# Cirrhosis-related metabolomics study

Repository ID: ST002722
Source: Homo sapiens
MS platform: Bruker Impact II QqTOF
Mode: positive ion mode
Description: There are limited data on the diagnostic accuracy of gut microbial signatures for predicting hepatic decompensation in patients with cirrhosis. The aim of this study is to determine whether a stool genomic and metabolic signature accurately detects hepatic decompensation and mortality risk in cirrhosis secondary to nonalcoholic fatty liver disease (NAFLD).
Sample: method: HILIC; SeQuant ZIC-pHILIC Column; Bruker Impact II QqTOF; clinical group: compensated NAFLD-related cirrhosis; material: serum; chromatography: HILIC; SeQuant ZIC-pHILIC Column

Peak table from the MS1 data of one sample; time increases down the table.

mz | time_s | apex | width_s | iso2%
403.090 | 1810 | 6.2e2 | 5 | -
382.082 | 1810 | 5.3e2 | 6 | -
331.283 | 1811 | 4.6e2 | 7 | -
115.070 | 1811 | 3.9e2 | 7 | -
128.072 | 1813 | 7.8e2 | 19 | -
126.056 | 1814 | 8.1e2 | 11 | -
297.242 | 1814 | 6.1e2 | 2 | -
359.317 | 1818 | 5.4e2 | 6 | -
119.087 | 1818 | 4.4e2 | 14 | -
364.044 | 1818 | 4.3e2 | 11 | -
128.071 | 1820 | 8.8e2 | 7 | -
229.200 | 1820 | 6.3e2 | 30 | -
416.216 | 1821 | 6.9e2 | 16 | -
153.067 | 1821 | 6.7e2 | 8 | -
130.087 | 1821 | 6.6e2 | 8 | -
339.348 | 1821 | 5.1e2 | 9 | -
145.135 | 1822 | 4.9e2 | 5 | -
311.295 | 1823 | 6.0e2 | 13 | -
696.928 | 1825 | 5.8e2 | 9 | -
109.076 | 1825 | 4.4e2 | 8 | -
91.055 | 1826 | 5.2e2 | 5 | -
136.063 | 1826 | 8.0e2 | 15 | -
331.283 | 1827 | 7.4e2 | 12 | -
391.284 | 1827 | 5.6e2 | 10 | -
664.456 | 1829 | 5.2e2 | 8 | -
239.148 | 1830 | 5.1e2 | 13 | -
130.086 | 1832 | 6.3e2 | 4 | -
210.088 | 1835 | 6.4e2 | 29 | -
115.088 | 1835 | 4.1e2 | 7 | -
147.114 | 1835 | 4.0e2 | 12 | -
311.294 | 1837 | 6.2e2 | 7 | -
368.067 | 1839 | 8.3e2 | 65 | -
211.168 | 1839 | 5.8e2 | 6 | -
433.238 | 1839 | 5.5e2 | 4 | -
723.936 | 1843 | 7.7e2 | 36 | -
696.927 | 1843 | 7.0e2 | 33 | -
115.087 | 1843 | 5.7e2 | 9 | -
416.215 | 1846 | 8.7e2 | 32 | -
91.054 | 1846 | 5.7e2 | 20 | -
113.060 | 1846 | 4.6e2 | 10 | -
241.003 | 1847 | 1.5e3 | 173 | -
345.207 | 1848 | 4.8e2 | 15 | -
147.114 | 1848 | 4.8e2 | 7 | -
311.293 | 1849 | 7.5e2 | 14 | -
73.064 | 1849 | 7.0e2 | 6 | -
145.134 | 1849 | 6.0e2 | 21 | -
313.143 | 1850 | 1.4e3 | 66 | -
433.239 | 1850 | 6.1e2 | 5 | -
628.375 | 1850 | 5.3e2 | 34 | -
340.035 | 1851 | 6.9e2 | 76 | -
297.240 | 1851 | 6.0e2 | 25 | -
154.062 | 1851 | 5.0e2 | 16 | -
141.114 | 1854 | 6.1e2 | 11 | -
200.165 | 1854 | 5.2e2 | 23 | -
191.165 | 1854 | 2.2e3 | 116 | -
311.196 | 1854 | 5.1e2 | 8 | -
89.071 | 1854 | 4.7e2 | 15 | -
251.186 | 1857 | 5.2e2 | 11 | -
297.279 | 1857 | 8.8e2 | 25 | -
420.331 | 1858 | 6.5e2 | 52 | -
269.209 | 1860 | 5.3e2 | 20 | -
255.232 | 1860 | 5.7e2 | 9 | -
664.455 | 1860 | 5.6e2 | 14 | -
339.343 | 1861 | 7.1e2 | 8 | -
347.194 | 1861 | 5.6e2 | 11 | -
297.243 | 1862 | 8.2e2 | 18 | -
723.942 | 1862 | 7.4e2 | 18 | -
115.112 | 1862 | 1.5e3 | 13 | -
241.182 | 1862 | 4.3e2 | 8 | -
136.062 | 1863 | 6.9e2 | 58 | -
344.228 | 1863 | 4.4e2 | 10 | -
345.206 | 1864 | 4.6e2 | 5 | -
150.092 | 1865 | 1.5e3 | 37 | -
91.055 | 1865 | 6.6e2 | 13 | -
115.071 | 1865 | 5.8e2 | 20 | -
137.071 | 1865 | 4.5e2 | 9 | -
229.199 | 1866 | 6.9e2 | 10 | -
123.056 | 1866 | 5.7e2 | 43 | -
147.114 | 1866 | 5.5e2 | 27 | -
172.134 | 1867 | 7.1e2 | 44 | -
255.196 | 1868 | 6.1e2 | 11 | -
89.060 | 1869 | 4.0e2 | 8 | -
329.212 | 1870 | 5.6e2 | 21 | -
283.226 | 1871 | 5.7e2 | 7 | -
314.269 | 1871 | 4.6e2 | 4 | -
119.088 | 1872 | 6.7e2 | 67 | -
210.087 | 1872 | 8.5e2 | 46 | -
696.926 | 1872 | 8.0e2 | 74 | -
251.988 | 1872 | 7.4e2 | 38 | -
663.456 | 1873 | 9.8e2 | 99 | -
153.066 | 1874 | 5.3e2 | 7 | -
315.229 | 1875 | 6.5e2 | 12 | -
113.060 | 1876 | 6.6e2 | 31 | -
682.489 | 1876 | 5.2e2 | 10 | -
163.133 | 1877 | 5.4e2 | 24 | -
123.082 | 1877 | 3.9e2 | 12 | -
133.105 | 1878 | 5.7e2 | 7 | -
89.071 | 1878 | 5.6e2 | 11 | -
251.186 | 1878 | 4.9e2 | 7 | -
388.255 | 1881 | 4.6e2 | 19 | -
